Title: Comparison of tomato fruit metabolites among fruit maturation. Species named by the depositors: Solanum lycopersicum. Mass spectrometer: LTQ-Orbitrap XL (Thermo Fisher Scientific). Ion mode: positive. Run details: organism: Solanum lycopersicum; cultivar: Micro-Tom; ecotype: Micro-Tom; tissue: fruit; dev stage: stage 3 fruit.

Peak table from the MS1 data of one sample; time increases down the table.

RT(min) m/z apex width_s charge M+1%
25.07 559.229 5.6e4 14 - -
25.07 560.248 5.4e4 8 - -
25.07 118.282 5.2e4 9 - -
25.07 122.175 5.2e4 7 - -
25.07 834.407 4.6e4 112 - -
25.10 739.426 3.4e5 10 1 40
25.10 557.763 7.0e4 8 - -
25.10 819.365 5.5e4 10 - -
25.10 1177.113 4.7e4 15 - -
25.13 900.495 1.6e5 12 1 50
25.13 620.212 5.3e4 15 - -
25.13 540.612 5.1e4 11 - -
25.16 1083.558 1.2e5 12 1 64
25.16 597.400 9.3e4 11 1 27
25.16 1096.066 6.2e4 9 2 109
25.16 593.318 4.5e4 13 - -
25.18 562.286 2.8e5 17 - -
25.18 1106.538 2.7e5 17 1 62
25.18 296.106 1.5e5 14 1 17
25.18 488.337 1.4e5 15 - -
25.18 121.396 1.4e5 10 - -
25.18 451.759 1.4e5 12 2 44
25.18 798.464 1.3e5 10 1 42
25.18 930.506 9.8e4 12 1 44
25.18 399.735 7.6e4 10 2 56
25.18 1241.580 7.2e4 17 1 64
25.18 121.507 6.9e4 10 - -
25.18 759.453 5.8e4 11 - -
25.18 480.762 5.5e4 9 2 69
25.18 235.175 5.1e4 17 - -
25.18 384.730 5.1e4 7 - -
25.18 235.186 4.7e4 34 - -
25.20 487.166 3.6e5 14 1 19
25.20 592.315 2.2e5 13 2 67
25.20 465.756 1.6e5 10 2 41
25.20 118.285 9.4e4 8 - -
25.20 532.786 9.0e4 10 2 41
25.20 546.783 7.8e4 12 2 81
25.20 370.733 7.4e4 10 2 39
25.20 557.774 6.5e4 8 2 58
25.20 569.312 5.0e4 10 2 47
25.20 1166.596 4.9e4 17 1 75
25.20 812.443 4.7e4 14 - -
25.25 562.787 1.5e5 17 2 36
25.25 540.309 4.5e4 6 - -
25.27 1181.596 5.7e4 7 1 66
25.27 936.517 5.4e4 9 1 49
25.27 437.255 5.1e4 9 - -
25.30 431.315 8.3e4 9 - -
25.30 239.212 5.0e4 10 - -
25.33 748.302 1.3e5 9 - -
25.33 758.380 6.2e4 10 - -
25.33 318.191 5.2e4 236 - -
25.35 532.293 5.7e4 8 - -
25.35 774.463 5.6e4 7 - -
25.35 590.405 5.5e4 8 - -
25.35 603.258 4.5e4 10 - -
25.38 415.321 2.5e5 11 1 27
25.38 555.260 1.5e5 32 2 63
25.38 1064.538 1.3e5 8 - -
25.38 388.175 1.0e5 16 - -
25.38 1046.554 6.4e4 7 - -
25.41 560.237 2.2e5 26 2 43
25.41 901.479 2.0e5 11 1 52
25.41 1082.059 1.6e5 7 1 108
25.41 561.256 1.3e5 29 2 70
25.41 122.511 5.3e4 18 - -
25.41 575.755 5.1e4 29 - -
25.41 1119.030 4.9e4 21 - -
25.44 122.399 3.3e5 19 - -
25.44 122.343 2.5e5 14 - -
25.44 1065.474 1.2e5 6 - -
25.44 1066.493 1.0e5 16 - -
25.44 545.256 8.1e4 26 2 60
25.44 577.719 7.3e4 8 - -
25.44 1091.063 7.3e4 7 - -
25.44 1073.551 6.4e4 8 - -
25.44 100.279 6.2e4 11 - -
25.44 1001.549 6.2e4 8 - -
25.44 1065.041 5.9e4 11 - -
25.44 1104.597 5.3e4 28 - -
25.44 189.735 4.9e4 11 - -
25.46 118.617 4.1e5 11 - -
25.46 119.341 2.0e5 11 - -
25.46 119.452 1.3e5 11 - -
25.46 266.388 1.1e5 11 - -
25.46 327.506 9.8e4 12 - -
25.46 199.282 8.6e4 23 - -
25.46 1092.507 7.9e4 14 2 79
25.46 417.336 7.5e4 19 - -
25.46 993.035 7.3e4 11 2 124
25.46 266.639 6.6e4 11 - -
25.46 920.522 6.1e4 14 - -
25.46 118.729 6.0e4 8 - -
25.46 577.659 5.1e4 25 - -
25.46 122.455 5.0e4 10 - -
25.46 1227.601 5.0e4 10 - -
25.46 1094.076 4.9e4 8 - -
25.46 1065.336 4.7e4 6 3 163
25.46 1066.677 4.7e4 11 - -
25.46 189.712 4.6e4 27 - -
25.49 1065.585 3.0e5 11 1 31
25.49 1092.071 2.6e5 14 2 90
25.49 1065.499 2.2e5 14 1 54
25.49 118.450 8.7e4 10 - -
25.49 1065.438 7.9e4 10 - -
25.49 1065.690 5.3e4 11 - -
25.49 577.540 5.3e4 7 - -
25.49 1101.625 5.1e4 16 - -
25.51 1084.070 1.2e5 11 2 145
25.51 559.733 1.1e5 29 - -
25.51 199.284 9.1e4 16 - -
25.51 1065.401 6.6e4 8 - -
25.51 1077.527 5.6e4 16 2 126
25.51 577.494 5.4e4 7 - -
25.51 577.598 5.2e4 9 - -
25.51 101.060 5.0e4 30 - -
25.53 115.062 4.3e5 4 - -
25.53 1093.578 9.5e4 14 - -
25.53 984.520 6.5e4 10 2 113
25.53 1078.530 6.1e4 12 - -
25.53 903.465 5.7e4 9 1 70
25.55 578.377 2.6e5 10 1 30
25.55 1050.051 2.6e5 10 2 133
25.55 1065.604 1.9e5 15 1 51
25.55 1065.482 1.5e5 9 - -
25.55 578.370 1.1e5 11 - -
25.55 1034.625 8.4e4 10 1 82
25.55 271.081 7.3e4 31 - -
25.55 1035.489 6.8e4 6 - -
25.55 309.987 4.8e4 12 - -
25.57 289.706 1.9e5 14 2 53
25.57 115.039 1.9e5 14 - -
25.57 363.496 6.2e4 20 - -
25.57 567.265 6.2e4 18 2 63
25.57 199.279 5.5e4 20 - -
25.57 1100.529 5.4e4 22 - -
25.57 189.753 5.3e4 25 - -
25.57 1100.627 4.7e4 12 - -
25.59 1059.055 4.0e5 11 2 140
25.59 259.081 3.1e5 12 1 16
25.59 355.727 2.8e5 12 2 45
25.59 241.071 2.6e5 11 - -
25.59 710.448 2.4e5 12 1 40
25.59 144.601 1.1e5 12 - -
25.59 118.675 1.1e5 11 - -
25.59 118.619 1.0e5 12 - -
25.59 289.092 1.0e5 20 - -
25.59 575.254 1.0e5 23 - -
25.59 327.497 8.2e4 16 - -
25.59 133.050 6.0e4 10 - -
25.59 118.731 5.7e4 10 - -
25.59 189.716 5.6e4 23 - -
25.59 189.744 5.4e4 24 - -
25.59 421.134 5.3e4 15 - -
25.59 355.160 5.1e4 9 - -
25.59 131.574 5.0e4 14 - -
25.61 1035.055 3.6e5 9 1 24
25.61 115.174 3.2e5 11 - -
25.61 327.502 1.1e5 15 - -
25.61 258.639 1.1e5 12 - -
25.61 199.286 9.7e4 11 - -
25.61 199.288 8.4e4 6 - -
25.61 1058.565 8.1e4 10 - -
25.61 189.747 7.7e4 21 - -
25.61 189.740 7.7e4 19 - -
25.61 189.732 7.6e4 21 - -
25.61 189.729 6.9e4 21 - -
25.61 472.244 6.6e4 18 - -
25.61 189.761 6.6e4 14 - -
25.61 189.737 6.4e4 24 - -
25.61 189.758 6.3e4 23 - -
25.61 189.755 6.3e4 27 - -
25.61 189.725 6.1e4 26 - -
25.61 189.750 6.0e4 23 - -
25.61 157.086 6.0e4 7 - -
25.61 189.722 5.9e4 24 - -
25.61 189.764 5.5e4 23 - -
25.61 1100.542 5.3e4 10 - -
25.61 577.744 5.3e4 10 - -
25.61 258.890 5.2e4 12 - -
25.61 189.768 5.1e4 23 - -
25.61 198.484 4.9e4 17 - -
25.61 539.803 4.8e4 12 - -
25.61 569.242 4.6e4 23 - -
25.61 189.719 4.5e4 26 - -
25.61 189.780 4.5e4 17 - -
25.63 526.307 1.5e5 12 2 59
25.63 539.762 1.1e5 12 2 44
25.63 544.236 9.6e4 15 - -
25.63 327.513 8.6e4 19 - -
25.63 526.776 8.6e4 10 - -
25.63 578.323 7.0e4 14 - -
25.63 583.240 6.4e4 25 - -
25.63 474.182 6.1e4 11 - -
25.63 457.168 5.0e4 9 - -
25.65 536.758 2.2e5 13 2 49
25.65 437.757 1.4e5 12 - -
25.65 544.739 1.3e5 12 2 50
25.65 358.171 1.3e5 14 3 52
